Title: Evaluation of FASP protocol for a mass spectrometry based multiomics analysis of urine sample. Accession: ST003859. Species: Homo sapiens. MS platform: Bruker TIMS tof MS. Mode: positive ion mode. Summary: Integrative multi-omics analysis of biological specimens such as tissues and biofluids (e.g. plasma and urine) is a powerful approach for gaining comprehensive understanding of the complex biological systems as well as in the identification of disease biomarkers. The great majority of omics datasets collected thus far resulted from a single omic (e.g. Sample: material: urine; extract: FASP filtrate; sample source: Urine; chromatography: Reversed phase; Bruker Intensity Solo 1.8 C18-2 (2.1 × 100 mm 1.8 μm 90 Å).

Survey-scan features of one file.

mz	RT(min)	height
228.156	6.37	5.3e3
210.146	6.37	4.2e3
344.177	6.37	3.3e3
218.172	6.37	2.9e3
333.078	6.37	2.4e3
245.183	6.37	2.4e3
265.116	6.38	5.0e3
200.162	6.38	1.9e3
262.116	6.38	1.8e3
282.141	6.38	1.7e3
51.022	6.39	8.3e3
203.040	6.39	6.0e3
314.155	6.39	4.8e3
311.129	6.39	4.7e3
328.098	6.39	3.6e3
130.048	6.39	3.6e3
354.150	6.39	2.6e3
396.123	6.39	2.0e3
339.066	6.39	1.9e3
283.124	6.39	1.8e3
314.192	6.39	1.7e3
348.233	6.40	6.1e3
328.155	6.40	5.0e3
333.047	6.40	4.0e3
206.024	6.40	3.5e3
227.135	6.40	3.4e3
382.108	6.40	2.7e3
318.096	6.40	2.5e3
362.212	6.40	1.7e3
162.020	6.40	7.0e3
269.055	6.40	6.3e3
251.045	6.40	4.7e3
269.109	6.40	3.4e3
330.223	6.40	3.1e3
293.055	6.40	3.0e3
160.094	6.40	2.8e3
180.009	6.40	2.5e3
452.151	6.40	1.8e3
621.123	6.40	1.8e3
241.103	6.40	1.7e3
233.125	6.41	2.3e3
453.154	6.41	2.0e3
350.080	6.41	1.9e3
135.053	6.42	7.4e3
152.068	6.42	4.2e3
410.151	6.42	2.0e3
279.096	6.43	6.7e3
309.052	6.43	3.2e3
207.062	6.44	8.1e3
251.135	6.44	2.5e3
195.110	6.44	2.1e3
313.081	6.45	5.0e3
332.129	6.45	5.0e3
153.052	6.45	4.2e3
365.152	6.45	3.7e3
85.027	6.45	2.7e3
133.084	6.45	2.6e3
118.063	6.45	2.1e3
76.038	6.45	2.0e3
352.145	6.45	2.0e3
371.090	6.45	1.8e3
288.176	6.45	1.8e3
146.058	6.46	5.8e3
334.135	6.46	3.7e3
345.111	6.46	2.2e3
65.038	6.46	2.0e3
392.090	6.46	1.7e3
370.108	6.47	3.4e3
371.260	6.47	2.9e3
287.192	6.47	2.3e3
199.057	6.47	2.1e3
295.110	6.48	8.9e3
286.136	6.48	3.0e3
405.127	6.48	2.9e3
212.089	6.48	2.1e3
629.713	6.48	1.8e3
225.072	6.48	1.8e3
408.182	6.48	1.7e3
297.138	6.49	1.8e3
194.078	6.50	9.7e3
322.087	6.50	7.6e3
229.070	6.50	6.7e3
326.166	6.50	5.3e3
401.197	6.50	5.0e3
290.192	6.50	3.7e3
480.227	6.50	1.9e3
257.146	6.51	5.7e3
395.090	6.51	4.1e3
565.192	6.51	4.0e3
244.024	6.51	2.6e3
247.104	6.51	2.0e3
116.048	6.52	3.9e3
205.094	6.52	3.2e3
172.037	6.52	2.9e3
275.156	6.52	2.3e3
147.053	6.52	2.3e3
463.125	6.52	2.2e3
239.137	6.52	2.1e3
353.082	6.52	2.0e3
197.078	6.52	2.0e3
